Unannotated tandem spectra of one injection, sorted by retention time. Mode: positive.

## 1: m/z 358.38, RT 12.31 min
358.38:100 88.16:15 106.16:12 70.17:4

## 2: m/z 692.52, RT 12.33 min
551.50:100 692.52:36 95.17:24 109.18:21 81.16:11 123.19:11 268.29:9 137.19:6 299.28:5 67.16:2

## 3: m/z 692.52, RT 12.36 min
551.50:100 692.52:32 95.17:24 109.18:15 123.19:10 83.18:9 137.20:8 268.29:7 299.28:3

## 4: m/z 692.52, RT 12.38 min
551.50:100 692.52:32 95.17:24 109.18:15 123.19:11 83.18:8 137.20:7 268.29:6 299.28:4

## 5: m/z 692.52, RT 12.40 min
551.51:100 692.52:35 109.18:18 95.17:18 81.16:10 123.19:9 268.29:8 137.20:6 299.28:4 67.16:3

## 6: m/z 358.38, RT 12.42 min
358.38:100 88.16:14 106.16:13 70.17:4

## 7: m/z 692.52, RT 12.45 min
551.51:100 692.52:33 95.17:22 109.18:16 81.16:12 268.29:10 123.19:10 137.20:7 299.28:4

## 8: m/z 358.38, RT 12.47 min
358.38:100 106.16:12 88.16:11 70.17:4

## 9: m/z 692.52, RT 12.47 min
551.50:100 692.52:33 95.17:25 109.18:18 123.19:12 83.18:10 268.29:8 137.20:7 299.28:4

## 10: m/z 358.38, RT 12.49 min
358.38:100 88.16:12 106.16:11 70.17:3

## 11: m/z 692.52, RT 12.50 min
551.50:100 692.52:33 95.17:24 83.18:10 123.19:10 268.29:9 137.19:6 299.28:4

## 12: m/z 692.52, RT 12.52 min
551.50:100 692.52:35 95.17:20 109.18:17 81.16:13 123.19:11 137.20:9 268.29:7 299.28:4

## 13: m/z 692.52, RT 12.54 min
551.50:100 692.52:34 95.17:22 109.18:14 83.18:11 123.19:10 268.29:8 137.20:7 299.28:5

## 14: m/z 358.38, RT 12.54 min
358.38:100 88.16:15 106.16:11 265.28:4 70.17:4

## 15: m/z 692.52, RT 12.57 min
551.51:100 692.52:33 95.17:21 109.18:19 81.16:11 123.19:9 268.29:7 137.20:6 299.28:4

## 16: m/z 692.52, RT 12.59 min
551.50:100 692.52:34 95.17:21 109.18:14 81.16:10 268.29:8 123.19:7 137.20:5 299.28:4

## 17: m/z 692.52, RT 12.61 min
551.50:100 692.52:33 95.17:31 109.18:22 81.16:16 97.18:14 123.19:13 137.20:9 268.29:9 299.28:5

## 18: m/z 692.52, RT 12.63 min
551.50:100 692.52:35 95.17:32 109.18:24 123.19:18 81.16:17 97.18:14 268.29:13 111.19:11 137.20:9

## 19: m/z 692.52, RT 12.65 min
551.50:100 692.52:32 95.17:29 109.18:22 83.18:15 97.18:13 123.19:12 268.29:11 137.20:9 111.19:8

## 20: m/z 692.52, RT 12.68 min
551.50:100 692.52:33 95.17:32 109.18:24 83.18:16 97.18:14 123.19:12 137.20:12 268.29:11 151.21:6

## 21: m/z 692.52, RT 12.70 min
551.50:100 692.52:31 95.17:31 109.18:20 81.16:17 97.18:17 123.19:15 137.20:9 268.29:9 299.28:6

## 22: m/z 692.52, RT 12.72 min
551.51:100 692.52:32 95.17:31 109.18:23 81.16:16 83.18:13 123.19:13 97.18:12 137.20:11 268.29:10

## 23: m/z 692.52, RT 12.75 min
551.51:100 692.52:31 95.17:27 109.18:21 83.18:17 97.18:12 123.19:12 268.29:9 137.20:8 299.28:5

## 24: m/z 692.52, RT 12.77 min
551.50:100 692.52:32 95.17:29 109.18:23 97.18:17 83.18:16 123.19:15 111.19:9 268.29:9 137.20:7

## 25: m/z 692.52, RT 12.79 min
551.50:100 95.17:35 692.52:35 109.18:23 81.16:17 97.18:17 83.18:15 123.19:13 268.29:11 137.20:10

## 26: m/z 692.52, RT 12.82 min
551.51:100 692.52:32 95.17:31 109.18:24 81.16:16 123.19:14 97.18:14 268.29:9 137.20:9 111.19:8

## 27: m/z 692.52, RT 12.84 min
551.50:100 692.52:29 95.17:28 109.18:21 97.18:15 81.16:14 123.19:13 83.18:12 268.29:9 137.19:8

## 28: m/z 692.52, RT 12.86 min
551.50:100 692.52:36 95.17:34 109.18:24 81.16:18 85.19:14 123.19:12 97.18:12 268.29:11 137.20:11

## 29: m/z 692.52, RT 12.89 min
551.50:100 95.17:34 692.52:31 109.18:25 81.16:16 83.18:15 97.18:15 123.19:14 268.29:11 137.20:10

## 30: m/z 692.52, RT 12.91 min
551.50:100 95.17:33 692.52:32 109.18:24 97.18:18 81.16:18 123.19:16 83.18:14 268.29:12 111.19:10

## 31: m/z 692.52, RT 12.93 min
551.50:100 95.17:32 692.52:30 109.18:25 83.18:16 97.18:15 81.16:15 123.19:14 268.29:9 111.19:9

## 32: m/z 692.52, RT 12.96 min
551.50:100 692.52:32 95.17:29 109.18:23 81.16:17 83.18:15 97.18:14 123.19:13 137.20:10 268.29:10

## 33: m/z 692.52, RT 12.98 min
551.50:100 692.52:34 95.17:20 109.18:15 97.18:14 81.16:13 123.19:9 268.29:8 137.20:6 299.28:4

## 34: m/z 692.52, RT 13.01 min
551.50:100 692.52:32 95.17:24 109.18:17 97.18:10 81.16:9 123.19:8 268.29:8 111.19:7 137.20:6

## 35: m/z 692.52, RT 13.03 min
551.51:100 692.52:31 95.17:29 109.18:21 83.18:15 81.16:15 97.18:14 123.19:14 137.20:11 268.29:10

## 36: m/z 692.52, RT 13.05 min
551.51:100 692.52:35 95.17:33 109.18:24 81.16:16 83.18:15 123.19:14 97.18:14 268.29:9 137.20:9

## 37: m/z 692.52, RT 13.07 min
551.50:100 692.52:32 95.17:29 109.18:21 83.18:15 81.16:14 97.18:13 123.19:11 268.29:10 137.20:9

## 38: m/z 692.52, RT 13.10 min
551.50:100 692.52:32 95.17:32 109.18:22 123.19:17 81.16:16 97.18:12 268.29:10 137.20:9 151.21:5

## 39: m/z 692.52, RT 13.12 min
551.50:100 692.52:34 95.17:32 109.18:25 81.16:16 97.18:16 83.18:16 123.19:15 111.19:11 268.29:10

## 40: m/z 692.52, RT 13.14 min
551.50:100 692.52:31 95.17:28 109.18:20 123.19:16 81.16:14 83.18:13 97.18:13 85.19:10 268.29:9

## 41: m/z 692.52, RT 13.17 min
551.51:100 692.52:33 95.17:31 109.18:22 81.16:17 123.19:17 97.18:14 268.29:10 111.19:9 137.20:9

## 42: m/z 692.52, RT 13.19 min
551.51:100 692.52:29 95.17:29 109.18:22 81.16:15 97.18:14 123.19:13 83.18:12 111.19:9 268.29:8

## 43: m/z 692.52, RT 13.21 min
551.50:100 692.52:31 95.17:22 109.18:15 83.18:12 97.18:11 123.19:10 268.29:7 111.19:7 137.20:7

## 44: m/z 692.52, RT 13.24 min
551.50:100 692.52:34 95.17:20 109.18:17 123.19:10 268.29:10 81.16:10 83.18:9 97.18:8 137.20:7

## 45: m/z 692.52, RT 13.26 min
551.50:100 692.52:29 95.17:19 109.18:14 81.16:10 123.19:8 268.29:8 111.19:6 137.20:5 299.28:4

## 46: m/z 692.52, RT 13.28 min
551.50:100 692.52:33 95.17:22 109.18:17 83.18:11 123.19:10 97.18:10 268.29:8 137.20:7 111.19:6

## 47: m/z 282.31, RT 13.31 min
282.30:100 265.28:20 83.18:15 97.18:15 95.17:10 69.17:7 135.18:7 114.16:6 125.16:4 149.19:3

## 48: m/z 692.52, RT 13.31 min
551.50:100 692.52:32 95.17:21 109.18:15 123.19:11 81.16:10 97.18:9 111.19:8 268.29:7 137.20:6

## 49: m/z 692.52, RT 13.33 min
551.50:100 692.52:32 95.17:30 109.18:20 81.16:17 97.18:16 123.19:13 268.29:10 137.20:9 111.19:6

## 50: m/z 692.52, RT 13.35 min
551.50:100 692.52:30 95.17:29 109.18:22 97.18:14 81.16:14 123.19:13 83.18:12 268.29:10 137.20:8

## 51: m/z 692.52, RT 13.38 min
551.50:100 692.52:33 95.17:30 109.18:25 123.19:15 81.16:15 97.18:15 85.19:13 268.29:11 137.20:10

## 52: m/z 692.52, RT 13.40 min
551.50:100 692.52:31 95.17:30 109.18:21 81.16:16 123.19:15 97.18:13 268.29:10 137.20:8 111.19:8

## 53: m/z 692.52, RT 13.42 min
551.50:100 692.52:32 95.17:28 109.18:21 123.19:16 81.16:16 97.18:15 83.18:11 85.19:11 111.19:10

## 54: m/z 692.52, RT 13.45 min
551.50:100 692.52:32 95.17:27 109.18:20 81.16:18 123.19:16 97.18:15 85.19:15 83.18:13 137.20:10

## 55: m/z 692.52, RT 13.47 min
551.51:100 692.52:32 95.17:30 109.18:21 81.16:17 97.18:15 123.19:14 268.29:12 137.20:9 111.19:8

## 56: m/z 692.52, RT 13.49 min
551.50:100 692.52:32 95.17:30 109.18:25 81.16:17 123.19:16 97.18:14 268.29:10 137.20:10 111.19:9

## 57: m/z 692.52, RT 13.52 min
551.51:100 692.52:31 95.17:29 109.18:21 81.16:16 123.19:14 97.18:13 268.29:11 137.20:9 299.28:4

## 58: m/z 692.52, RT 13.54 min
551.50:100 692.52:32 95.17:24 109.18:15 123.19:11 97.18:11 81.16:10 268.29:9 137.20:6 232.10:5

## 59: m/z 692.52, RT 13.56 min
551.50:100 692.52:34 95.17:21 109.18:13 81.16:11 123.19:11 97.18:9 268.29:8 137.20:5 299.28:4

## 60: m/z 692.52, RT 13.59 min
551.50:100 692.52:32 95.17:31 109.18:19 123.19:14 97.18:14 81.16:14 83.18:12 268.29:11 137.20:8

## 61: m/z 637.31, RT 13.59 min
637.30:100 337.04:66 393.10:52 581.24:28 147.18:22 525.18:20 239.08:11 83.14:5 163.07:5 189.21:4

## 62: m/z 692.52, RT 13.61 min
551.50:100 692.52:33 95.17:31 109.18:22 81.16:16 123.19:15 97.18:15 268.29:10 137.20:10 111.19:9

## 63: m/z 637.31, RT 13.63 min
637.30:100 337.04:89 393.10:64 581.24:28 147.18:24 525.18:23 239.08:15 469.12:9 83.14:6 163.07:5

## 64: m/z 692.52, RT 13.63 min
551.51:100 692.52:30 95.17:25 109.18:15 97.18:11 123.19:10 83.18:9 111.19:8 268.29:8 137.20:8

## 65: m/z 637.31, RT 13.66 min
637.30:100 337.04:89 393.10:65 581.24:30 147.18:26 525.18:24 239.08:14 469.12:11 83.14:7 163.07:5

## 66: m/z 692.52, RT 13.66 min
551.50:100 692.52:31 95.17:24 109.18:17 123.19:11 97.18:10 83.18:10 268.29:8 111.19:6 137.20:5

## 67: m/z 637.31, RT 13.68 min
637.30:100 337.04:80 393.10:62 581.24:30 147.18:24 525.18:22 239.08:12 469.12:10 83.14:6 163.07:5

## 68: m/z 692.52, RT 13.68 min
551.50:100 692.52:36 95.17:24 109.18:16 81.16:12 97.18:11 123.19:9 111.19:8 268.29:8 137.20:6

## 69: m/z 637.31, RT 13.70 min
637.31:100 337.04:79 393.10:61 581.24:32 525.18:25 147.18:24 239.08:13 469.12:10 83.14:6 295.13:5

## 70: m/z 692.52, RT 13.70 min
551.51:100 692.52:32 95.17:21 109.18:14 123.19:11 97.18:10 81.16:10 268.29:9 83.18:8 137.20:6

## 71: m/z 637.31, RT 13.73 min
637.30:100 337.04:83 393.10:64 581.24:33 525.18:25 147.18:21 239.08:11 469.12:11 338.04:9 83.14:5

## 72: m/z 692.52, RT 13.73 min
551.50:100 692.52:29 95.17:21 109.18:15 81.16:13 97.18:12 123.19:11 83.18:10 268.29:7 111.19:6

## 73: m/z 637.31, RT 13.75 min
637.30:100 337.04:92 393.10:62 581.24:31 147.18:27 525.18:24 239.08:15 469.13:10 83.14:8 163.07:6

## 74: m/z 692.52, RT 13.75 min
551.50:100 692.52:33 95.17:23 109.18:19 83.18:14 97.18:11 123.19:10 111.19:7 137.20:7 268.29:7

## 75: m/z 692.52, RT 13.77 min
551.51:100 692.52:32 95.17:27 109.18:20 81.16:14 97.18:14 83.18:13 123.19:11 268.29:9 137.20:9

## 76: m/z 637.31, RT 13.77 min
637.30:100 337.04:75 393.10:52 581.24:27 147.18:21 525.18:17 239.08:13 83.14:5 163.07:5

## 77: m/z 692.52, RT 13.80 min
551.50:100 95.17:31 692.52:31 109.18:21 97.18:15 123.19:15 81.16:15 85.19:11 268.29:10 111.19:9

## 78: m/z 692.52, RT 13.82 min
551.50:100 692.52:29 95.17:29 109.18:20 81.16:15 123.19:14 97.18:13 83.18:12 268.29:10 137.20:8

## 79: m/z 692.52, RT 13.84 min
551.50:100 692.52:31 95.17:28 109.18:20 83.18:14 97.18:14 81.16:13 123.19:13 268.29:9 137.20:8

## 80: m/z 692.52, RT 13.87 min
551.50:100 692.52:30 95.17:27 109.18:20 81.16:15 83.18:14 123.19:13 85.19:12 97.18:11 268.29:10

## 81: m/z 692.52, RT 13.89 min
551.50:100 692.52:31 95.17:27 109.18:21 81.16:15 123.19:14 97.18:13 83.18:12 85.19:10 268.29:9

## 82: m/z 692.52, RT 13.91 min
551.51:100 692.52:32 95.17:23 109.18:18 123.19:10 97.18:10 81.16:10 268.29:8 137.20:8 111.19:6

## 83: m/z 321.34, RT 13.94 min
321.33:100 303.33:23 95.17:22 97.18:15 81.16:14 109.18:11 121.17:7 135.18:7 149.19:4

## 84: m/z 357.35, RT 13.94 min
321.33:100 83.18:50 303.33:46 97.18:45 95.17:44 135.18:38 121.17:37 81.16:35 85.19:34 149.19:33

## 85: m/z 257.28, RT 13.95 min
257.28:100 89.15:18 103.16:17 81.16:12 117.16:8 145.18:5

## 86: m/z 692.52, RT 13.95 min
551.51:100 692.52:29 95.17:21 109.18:14 123.19:10 97.18:10 81.16:9 268.29:7 137.20:6 111.19:6

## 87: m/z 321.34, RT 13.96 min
321.33:100 303.33:20 95.17:19 97.18:12 81.16:12 109.18:11 135.18:8 121.17:8 149.19:5

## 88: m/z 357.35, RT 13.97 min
321.33:100 303.33:52 83.18:49 97.18:44 95.17:43 135.18:38 121.17:36 85.19:36 81.16:34 107.16:31

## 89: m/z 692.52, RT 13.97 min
551.50:100 692.52:31 95.17:23 109.18:15 81.16:12 123.19:10 97.18:9 268.29:8 111.19:6 137.20:6

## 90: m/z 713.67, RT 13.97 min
339.34:100 321.33:27 357.35:22 303.33:10 139.17:7 149.19:7 153.18:6 97.18:6 167.19:6 135.18:6

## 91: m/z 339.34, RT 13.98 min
321.33:100 83.18:79 303.33:79 97.18:74 95.17:74 135.18:64 121.17:62 81.16:54 93.15:50 85.19:50

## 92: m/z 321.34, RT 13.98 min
321.33:100 303.33:26 95.17:21 81.16:14 97.18:12 109.18:10 121.17:9 135.18:9 69.17:7 149.19:5

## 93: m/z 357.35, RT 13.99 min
321.33:100 83.18:52 303.33:50 97.18:48 95.17:46 121.17:41 135.18:38 85.19:34 81.16:34 107.16:34

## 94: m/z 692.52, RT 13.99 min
551.50:100 692.52:30 95.17:24 109.18:17 123.19:12 83.18:11 268.29:7 137.20:6 296.32:3

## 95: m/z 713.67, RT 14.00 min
339.34:100 321.33:27 357.35:22 303.33:11 153.18:7 85.19:7 149.19:7 135.18:6 167.20:6 139.17:6

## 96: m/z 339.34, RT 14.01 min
321.33:100 83.18:80 95.17:79 303.33:78 97.18:70 135.18:65 121.17:64 81.16:60 85.19:53 107.16:50

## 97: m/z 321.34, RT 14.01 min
321.33:100 303.33:20 95.17:18 83.18:13 109.18:13 97.18:12 121.17:8 135.18:7 69.17:6 149.19:5

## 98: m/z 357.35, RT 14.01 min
321.33:100 83.18:55 95.17:53 97.18:48 303.33:48 121.17:46 135.18:41 85.19:36 81.16:34 93.15:33

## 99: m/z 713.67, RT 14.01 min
339.34:100 321.33:23 357.35:20 303.33:9 139.17:7 97.18:6 85.19:6 153.18:6 149.19:6 135.18:6

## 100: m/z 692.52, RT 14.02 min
551.50:100 692.52:31 95.17:19 109.18:16 83.18:11 123.19:11 268.29:9 97.18:8 137.19:6 299.28:3

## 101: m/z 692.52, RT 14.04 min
551.50:100 692.52:34 95.17:21 109.18:16 123.19:11 83.18:10 97.18:10 268.29:8 111.19:7 137.20:6

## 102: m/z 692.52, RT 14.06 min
551.50:100 692.52:31 95.17:24 109.18:16 81.16:12 123.19:10 97.18:10 83.18:9 268.29:7 137.20:7

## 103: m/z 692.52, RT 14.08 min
551.50:100 692.52:31 95.17:23 109.18:17 123.19:11 81.16:10 97.18:9 268.29:7 137.20:7 151.21:4

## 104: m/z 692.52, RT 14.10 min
551.50:100 692.52:30 95.17:23 109.18:16 97.18:12 81.16:12 123.19:9 268.29:8 137.20:6 299.28:4

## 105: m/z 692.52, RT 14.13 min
551.50:100 692.52:34 95.17:23 109.18:16 83.18:10 123.19:9 268.29:6 137.20:5 299.28:4 282.31:2

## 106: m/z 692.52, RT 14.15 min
551.50:100 692.52:31 95.17:23 109.18:16 123.19:12 97.18:10 81.16:10 268.29:8 137.20:7 299.28:3

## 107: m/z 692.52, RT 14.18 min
551.50:100 692.52:34 95.17:22 109.18:16 81.16:12 123.19:10 97.18:9 268.29:8 111.19:7 137.20:7

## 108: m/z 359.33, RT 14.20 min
341.32:100 267.30:79 95.17:47 109.18:24 81.16:21 97.18:19 123.19:16 137.19:8 67.16:6

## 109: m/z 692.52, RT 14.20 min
551.50:100 692.52:30 95.17:18 109.18:14 97.18:10 123.19:9 81.16:9 83.18:8 268.29:6 137.20:5

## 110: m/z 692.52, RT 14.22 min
551.50:100 692.52:32 95.17:24 109.18:15 123.19:12 81.16:11 97.18:10 83.18:10 137.20:7 111.19:7

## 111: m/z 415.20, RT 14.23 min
415.20:100 116.13:41 172.17:35 413.39:8 395.38:6 81.16:3

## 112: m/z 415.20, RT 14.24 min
415.20:100 116.13:54 172.17:30 413.39:10 159.17:8 395.38:8 95.17:3 133.17:3

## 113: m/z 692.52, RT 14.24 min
551.51:100 692.52:35 95.17:23 109.18:15 97.18:12 123.19:12 81.16:11 268.29:7 137.20:6 111.19:5

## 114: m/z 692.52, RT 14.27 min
551.50:100 692.52:32 95.17:22 109.18:17 81.16:10 123.19:10 97.18:8 268.29:8 137.20:5 299.28:3

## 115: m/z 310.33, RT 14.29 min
310.33:100 293.31:21 83.18:21 97.18:13 275.30:13 95.17:9 114.16:7 69.17:6 109.18:6 135.18:6

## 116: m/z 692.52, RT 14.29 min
551.50:100 692.52:33 95.17:22 109.18:16 81.16:12 123.19:12 97.18:10 83.18:9 268.29:8 111.19:7

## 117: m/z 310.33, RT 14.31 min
310.33:100 293.31:19 83.18:16 97.18:13 114.17:8 69.17:8 95.17:7 135.18:6 107.16:6 86.15:5

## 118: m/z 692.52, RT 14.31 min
551.50:100 692.52:31 95.17:24 109.18:16 81.16:12 97.18:11 123.19:10 268.29:7 111.19:7 137.20:5

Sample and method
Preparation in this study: Culture filtrate by C18 SPE (20-100% acetonitrile steps) plus methanol extract of cell pellet, combined, dried; UHPLC-MS/MS positive mode on Bruker ImpactII Qq-TOF.
Time: 12 days
Run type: medium control
Material: culture supernatant and cell pellet extract
Medium: R5A
Strain: SCSIO 001680 (strain 63)
Method: positive mode LC-MS/MS
Study: Streptomyces sp. SCSIO 001680 associated with nudibranch
Keywords: streptomyces metablom
